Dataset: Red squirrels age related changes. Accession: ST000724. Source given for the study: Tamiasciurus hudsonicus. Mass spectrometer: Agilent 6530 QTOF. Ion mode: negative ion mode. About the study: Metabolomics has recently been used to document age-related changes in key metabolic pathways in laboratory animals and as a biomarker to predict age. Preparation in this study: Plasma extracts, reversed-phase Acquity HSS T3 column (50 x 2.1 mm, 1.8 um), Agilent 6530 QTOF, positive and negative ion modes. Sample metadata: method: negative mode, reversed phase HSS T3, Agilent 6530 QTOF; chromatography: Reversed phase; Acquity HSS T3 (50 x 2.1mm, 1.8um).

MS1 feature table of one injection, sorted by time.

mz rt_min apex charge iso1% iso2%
397.222 20.38 2.8e3 1 29 -
447.255 20.38 2.0e3 - - -
350.210 20.39 8.4e3 1 25 -
295.190 20.39 2.3e3 - - -
195.139 20.39 4.8e3 1 15 -
281.139 20.39 3.4e3 1 22 -
225.065 20.41 2.1e3 - - -
201.888 20.42 1.7e3 - - -
307.192 20.42 1.4e3 - - -
136.892 20.42 1.4e3 - - -
101.935 20.44 1.7e3 - - -
257.131 20.44 5.8e3 1 15 28
604.325 20.46 4.6e3 - - -
503.323 20.46 4.1e3 1 33 -
129.936 20.46 1.6e3 - - -
377.241 20.49 1.9e3 - - -
748.440 20.49 1.5e3 1 51 -
484.284 20.49 9.8e3 1 31 35
919.604 20.49 7.7e3 1 56 22
578.264 20.49 2.9e3 1 38 -
575.172 20.49 2.3e3 - - -
506.266 20.50 1.0e4 1 38 43
548.233 20.50 9.1e3 1 40 13
584.282 20.50 4.3e3 1 36 10
573.173 20.50 2.5e3 - - -
119.908 20.50 1.9e3 - - -
652.270 20.50 1.4e3 1 38 -
495.264 20.51 1.6e3 1 46 -
846.535 20.51 1.5e3 1 46 22
134.864 20.51 1.4e3 - - -
574.249 20.52 1.9e3 1 51 -
335.223 20.53 4.8e3 1 27 -
528.179 20.53 4.8e3 1 34 -
163.897 20.53 2.3e3 - - -
608.344 20.54 5.0e3 1 47 13
528.258 20.54 1.7e3 - - -
215.869 20.54 1.5e3 - - -
405.228 20.56 3.5e3 1 32 -
395.199 20.56 1.7e3 - - -
174.956 20.58 6.7e3 - - -
716.266 20.58 2.2e3 2 63 -
453.286 20.59 8.2e3 1 30 -
604.326 20.59 7.4e3 1 35 -
241.180 20.59 2.7e3 1 23 -
295.190 20.59 2.3e3 - - -
465.238 20.59 1.9e3 1 22 -
443.258 20.59 5.4e3 1 24 39
475.267 20.59 2.8e3 1 34 -
445.248 20.59 2.2e3 1 45 -
594.297 20.59 1.5e3 1 41 45
178.976 20.61 1.4e3 - - -
347.199 20.62 5.7e3 1 22 36
503.322 20.62 2.1e3 1 34 -
628.331 20.62 1.4e3 1 47 -
140.986 20.63 1.8e3 - - -
549.271 20.63 1.7e3 1 45 -
132.868 20.63 1.4e3 - - -
288.620 20.64 3.3e3 - - -
377.238 20.64 3.2e3 1 24 -
243.197 20.64 2.2e3 1 20 -
144.923 20.66 4.7e3 - - -
164.926 20.66 2.1e3 - - -
242.946 20.66 1.8e3 - - -
516.283 20.66 1.4e3 1 54 -
335.223 20.67 4.4e3 1 23 -
221.946 20.67 2.3e3 - - -
173.926 20.68 2.0e3 - - -
459.274 20.70 3.9e3 1 31 -
427.262 20.70 3.1e3 1 24 40
377.269 20.73 1.6e3 - - -
625.360 20.74 5.1e3 1 44 -
283.137 20.76 1.6e3 - - -
225.065 20.77 2.1e3 - - -
100.934 20.78 1.0e4 - - -
102.956 20.79 2.1e3 - - -
180.973 20.82 2.6e3 - - -
589.299 20.82 2.6e3 1 37 -
361.236 20.82 1.9e3 1 26 -
363.252 20.82 1.6e3 - - -
604.326 20.84 5.3e3 1 58 -
606.340 20.84 5.0e3 1 32 12
513.273 20.85 2.0e3 - - -
343.995 20.85 1.7e3 - - -
521.278 20.85 1.4e3 1 38 -
506.267 20.86 4.1e3 1 32 35
516.295 20.87 9.3e3 1 33 8
897.622 20.87 2.3e3 1 57 19
548.233 20.88 3.5e3 1 40 17
315.253 20.88 3.0e3 1 20 -
479.303 20.88 2.2e3 - - -
584.286 20.88 2.1e3 1 37 -
285.207 20.89 2.3e3 - - -
433.228 20.89 1.4e3 - - -
611.380 20.91 3.0e3 1 45 16
663.361 20.91 1.7e3 1 40 -
620.342 20.94 2.2e3 1 39 24
503.322 20.94 2.2e3 1 36 -
431.316 20.96 4.4e3 1 33 -
597.362 20.96 1.5e3 - - -
445.296 20.97 2.0e3 1 32 -
